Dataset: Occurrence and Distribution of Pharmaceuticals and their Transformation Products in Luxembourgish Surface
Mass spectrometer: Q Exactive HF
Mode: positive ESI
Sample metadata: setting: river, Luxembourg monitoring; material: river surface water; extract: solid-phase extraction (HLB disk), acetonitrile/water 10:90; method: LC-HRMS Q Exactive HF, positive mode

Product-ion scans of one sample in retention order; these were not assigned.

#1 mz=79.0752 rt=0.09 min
61.0107|37;62.0185|8;62.9900|3;63.9977|100

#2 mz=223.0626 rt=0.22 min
50.9446|4;55.0409|5;71.9081|4;81.0699|7;95.0854|7;97.0647|6;107.0857|5;121.1010|8;139.0755|6;149.0230|12;167.0851|9;176.9713|7;194.0108|5;195.0135|8;195.0795|9;205.1579|8;205.1947|7;207.0316|4;223.0632|100

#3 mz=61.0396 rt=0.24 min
61.0285|31;61.0397|100;61.0478|40;61.0648|11;61.0779|2;61.0842|12

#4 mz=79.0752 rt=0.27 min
61.0107|36;62.0185|9;62.9899|4;63.9977|100

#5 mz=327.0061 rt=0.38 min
98.9840|100;100.0754|7;113.0833|3;116.9944|4;174.9918|13;233.0355|4;266.9968|5;294.9793|5

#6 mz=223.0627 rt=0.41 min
81.0699|5;92.0156|5;93.0696|5;109.1012|6;119.0857|7;121.0645|7;121.1010|7;135.1168|8;147.1170|5;149.0229|10;149.0958|6;163.1480|7;167.0851|6;176.9716|5;194.0107|6;194.9825|5;195.0133|9;195.0802|8;205.1213|5;205.1584|9;207.0310|6;223.0632|100

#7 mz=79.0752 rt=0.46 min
61.0107|34;62.0185|7;62.9899|4;63.9977|100

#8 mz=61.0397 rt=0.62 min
61.0285|37;61.0397|100;61.0477|46;61.0648|10;61.0778|2;61.0841|14

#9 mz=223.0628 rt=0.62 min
95.0853|11;99.0805|4;105.0701|5;107.0855|7;119.0854|5;121.1010|6;125.0960|6;135.1163|5;137.0596|4;149.0233|5;149.1322|6;163.1477|5;167.0854|6;176.9712|5;177.1634|5;191.0480|4;194.9818|4;195.0125|7;205.0003|6;205.1582|8;207.0312|6;223.0633|100

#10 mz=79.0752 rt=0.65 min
61.0107|37;62.0185|9;62.9899|4;63.9977|100

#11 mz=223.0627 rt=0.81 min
57.9139|4;95.0853|6;107.0853|5;109.1012|6;119.0853|5;121.0650|5;121.1010|5;135.1164|6;149.0226|7;153.9068|4;167.0855|7;167.1062|6;176.9711|5;177.1643|6;194.0108|4;194.9820|4;195.0134|9;195.0798|7;204.0868|4;207.0322|7;213.1517|6;223.0633|100

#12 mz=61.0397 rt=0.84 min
54.9723|1;61.0397|100

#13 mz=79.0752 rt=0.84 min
61.0107|36;62.0185|8;62.9899|4;63.9977|100

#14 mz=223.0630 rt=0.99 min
81.0698|5;91.0570|4;93.0697|6;95.0855|5;114.8910|4;119.0852|5;121.1010|7;135.1168|7;136.9744|4;145.1008|4;149.0230|8;149.0957|8;163.1477|5;167.0853|6;176.9716|8;187.1487|4;195.0132|7;195.0798|7;207.0315|6;213.0103|5;214.0042|4;223.0634|100

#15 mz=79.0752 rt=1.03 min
61.0107|38;62.0185|8;62.9899|4;63.9977|100

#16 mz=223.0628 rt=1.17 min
57.0700|6;69.0698|5;81.0699|6;93.0698|5;95.0855|6;97.1012|6;109.0645|6;109.1012|7;121.0646|10;121.1009|5;135.1165|9;149.0231|9;153.0906|6;163.1116|7;167.0852|8;176.9713|9;195.0140|9;205.1221|5;205.1586|9;205.1943|6;207.0316|11;223.0634|100

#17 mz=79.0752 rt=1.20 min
61.0107|33;62.0185|8;62.9900|3;63.9977|100

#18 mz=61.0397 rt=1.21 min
61.0285|39;61.0397|100;61.0478|45;61.0648|10;61.0778|2;61.0842|12

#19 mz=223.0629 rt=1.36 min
66.0977|4;69.0700|5;72.0612|4;79.9132|4;81.0697|5;93.0697|5;107.0853|8;121.0646|5;121.1010|6;135.1167|6;139.0753|5;145.1013|5;149.0231|6;163.1472|5;176.9715|5;194.9814|6;195.0128|6;195.0799|5;205.1223|7;205.1586|6;207.0320|6;223.0634|100

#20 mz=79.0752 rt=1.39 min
61.0107|37;62.0185|8;62.9899|3;63.9977|100

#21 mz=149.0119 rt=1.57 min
78.9968|3;93.0125|4;97.0075|27;106.9918|19;111.0231|100;121.0074|13;121.0282|6;121.0646|10;125.0023|78;125.0386|4;139.0179|48

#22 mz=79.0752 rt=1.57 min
61.0107|35;62.0185|8;62.9899|4;63.9977|100

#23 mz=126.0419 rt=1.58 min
84.9597|14;93.0124|4;94.0156|4;97.0075|30;97.0715|5;98.0597|5;108.0108|4;108.0440|6;111.0231|100;112.0264|88;126.0420|94

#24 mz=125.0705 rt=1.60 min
78.9969|3;93.0126|4;97.0075|18;111.0231|100;125.0707|19

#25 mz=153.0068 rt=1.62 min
84.9595|60;93.0124|5;97.0074|11;102.9701|17;111.0230|100;120.9806|9;121.0073|23;125.0023|5;125.0386|52;134.9962|5;139.0178|65

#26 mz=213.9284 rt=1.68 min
95.0490|5;141.0002|20;153.9079|4;158.0267|15;181.9026|100;199.9131|4

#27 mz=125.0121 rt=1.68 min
93.0125|4;96.0681|5;97.0075|18;111.0231|100

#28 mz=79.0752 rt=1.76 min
61.0107|39;62.0185|10;62.9899|3;63.9977|100

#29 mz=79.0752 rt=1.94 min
61.0107|35;62.0185|8;62.9899|4;63.9977|100

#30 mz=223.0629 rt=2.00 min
69.0698|7;81.0699|6;85.0646|4;93.0696|7;95.0854|7;97.0648|6;107.0854|5;121.0647|7;121.1007|7;135.1163|6;147.1165|6;149.0234|6;149.0960|4;163.1481|6;165.1268|4;167.0853|5;192.9636|10;195.0803|6;205.1213|4;207.0322|11;213.2558|4;223.0633|100

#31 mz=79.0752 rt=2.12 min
61.0107|35;62.0185|7;62.9899|4;63.9977|100

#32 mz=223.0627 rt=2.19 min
57.0700|8;85.0651|4;98.9389|4;105.0891|4;109.1013|4;121.1011|6;123.1164|5;139.0750|4;146.9612|5;149.0230|7;149.1321|5;163.1484|7;165.9064|4;167.0849|4;176.9710|5;184.8529|5;187.1478|6;195.0802|5;205.1585|5;207.0316|12;213.2527|7;223.0631|100

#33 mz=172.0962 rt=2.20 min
68.0494|2;72.0443|2;89.0708|3;115.9698|2;129.9854|3;142.0860|2;144.0010|4;154.0331|3;154.1224|3;156.0008|3;158.0165|53;172.0964|100

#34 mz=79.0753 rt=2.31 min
61.0107|37;62.0185|8;62.9900|3;63.9977|100

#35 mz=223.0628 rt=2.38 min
57.0699|7;85.0649|6;95.0856|8;107.0854|6;109.1008|5;121.0647|5;121.1011|8;124.0988|5;135.1167|8;149.0231|6;149.0960|5;149.1325|5;163.1481|8;167.0857|5;176.9715|6;180.2240|5;194.9821|11;196.0473|5;205.1588|6;205.1953|6;207.0317|13;223.0635|100

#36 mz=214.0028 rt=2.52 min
57.0699|7;95.0490|17;105.9345|8;113.9635|10;123.9451|5;125.9609|5;128.9505|63;134.0966|5;141.0002|100;144.9826|4;146.9610|55;148.9771|10;149.9400|9;149.9606|18;158.0267|80;167.9713|13;172.9766|9;196.0634|51;198.1369|5

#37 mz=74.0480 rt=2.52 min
56.0496|100;57.0335|22;57.0700|3

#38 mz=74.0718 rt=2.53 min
56.0496|100;57.0336|19

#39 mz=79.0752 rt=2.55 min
61.0107|37;62.0185|8;62.9899|3;63.9977|100

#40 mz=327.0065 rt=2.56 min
98.9840|100;100.0755|6;116.9944|3;174.9920|15;233.0356|4;267.9932|9;294.9804|4

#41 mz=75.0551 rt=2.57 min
57.0336|6;57.0448|11;57.0529|28;58.0289|77;75.0552|100

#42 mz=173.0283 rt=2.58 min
101.0597|5;105.9347|5;111.0439|8;113.9635|4;116.9660|4;123.9452|8;128.9505|18;129.0544|6;130.9817|6;131.9741|5;144.9973|7;146.9611|21;149.9403|4;149.9605|4;155.0699|12;156.9973|3;159.0129|100;167.9712|3;173.0285|4

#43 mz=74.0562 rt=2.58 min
56.0496|43;57.0336|10;74.0599|100

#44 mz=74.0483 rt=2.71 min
56.0496|100;57.0336|17;57.0700|10

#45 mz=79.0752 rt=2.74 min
61.0107|35;62.0185|8;62.9900|3;63.9977|100

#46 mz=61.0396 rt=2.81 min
58.0695|1;61.0397|100

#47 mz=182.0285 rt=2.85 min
90.9476|7;105.9346|5;107.9504|3;108.9581|3;123.9452|10;125.9608|6;130.9816|3;144.9972|5;149.9607|13;159.0129|100;167.9713|11;173.0284|3

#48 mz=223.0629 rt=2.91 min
64.9760|6;67.0543|6;69.0699|6;71.0490|5;81.0699|9;89.0595|5;93.0697|7;95.0856|7;121.0648|7;121.1012|11;121.8674|4;135.1170|6;149.0235|7;161.0404|5;163.1113|6;167.0852|5;177.8094|5;195.0800|7;195.1165|5;205.1579|8;207.0323|8;223.0633|100

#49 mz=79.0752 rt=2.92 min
61.0107|35;62.0185|8;62.9900|4;63.9978|100

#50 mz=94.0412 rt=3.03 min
53.0387|14;66.0464|12;77.0384|4;92.0574|5;94.0413|100

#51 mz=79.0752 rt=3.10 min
61.0107|36;62.0185|8;62.9899|3;63.9977|100

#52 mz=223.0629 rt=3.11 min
55.0416|5;83.0853|6;95.0855|5;101.0440|4;107.0854|6;109.0644|7;149.0230|9;149.0960|7;163.1111|6;167.0852|6;177.1274|6;177.1636|5;187.1478|5;194.9816|9;195.0140|7;205.1586|5;207.0310|8;209.0109|4;223.0632|100

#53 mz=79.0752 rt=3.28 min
61.0107|37;62.0185|9;62.9900|4;63.9977|100

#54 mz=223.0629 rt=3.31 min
85.0645|5;95.0853|5;104.0399|4;107.0851|5;121.0646|6;135.1170|6;147.8415|4;149.0229|9;159.1155|4;176.9713|8;177.0551|4;177.1637|7;195.0135|8;195.0800|5;205.1585|7;223.0633|100

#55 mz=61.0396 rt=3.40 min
60.9121|1;61.0285|40;61.0397|100;61.0478|43;61.0649|11;61.0778|2;61.0842|13

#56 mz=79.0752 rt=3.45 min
61.0107|35;62.0185|8;62.9899|3;63.9977|100

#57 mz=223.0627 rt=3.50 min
56.0496|5;76.9604|3;83.9192|4;85.0649|4;107.0854|9;118.1277|4;121.1010|6;123.0804|4;123.1168|4;135.0803|4;135.1165|6;149.0231|7;149.1320|6;163.1477|9;176.9715|7;176.9839|4;187.1105|4;195.0141|5;195.0797|5;205.1576|5;207.0320|9;223.0633|100

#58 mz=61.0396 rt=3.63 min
61.0285|43;61.0397|100;61.0477|47;61.0649|10;61.0779|3;61.0842|12

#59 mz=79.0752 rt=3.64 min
61.0107|34;62.0185|8;63.9977|100

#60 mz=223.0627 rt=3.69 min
57.0700|6;76.9987|5;81.0698|5;91.0570|6;95.0852|8;97.0646|7;107.0852|6;121.0643|4;121.1008|6;135.1171|6;149.0229|7;149.0957|7;153.0906|5;176.9714|5;187.1484|4;189.8954|4;195.0136|7;205.1223|5;205.1579|6;207.0315|10;209.0107|4;223.0634|100

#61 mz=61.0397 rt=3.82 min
61.0028|1;61.0285|42;61.0397|100;61.0477|52;61.0648|11;61.0779|2;61.0841|13

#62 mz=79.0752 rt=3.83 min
61.0107|35;62.0185|8;62.9899|3;63.9977|100

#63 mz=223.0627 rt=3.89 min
55.0543|4;69.0696|4;70.9957|4;95.0854|6;105.0450|4;107.0853|7;109.1007|5;121.1009|8;145.1009|7;147.1166|6;149.0231|7;149.0961|5;153.0910|5;167.0853|6;177.1633|6;191.0008|4;195.0801|8;199.8017|4;205.1580|5;207.0320|7;223.0632|100
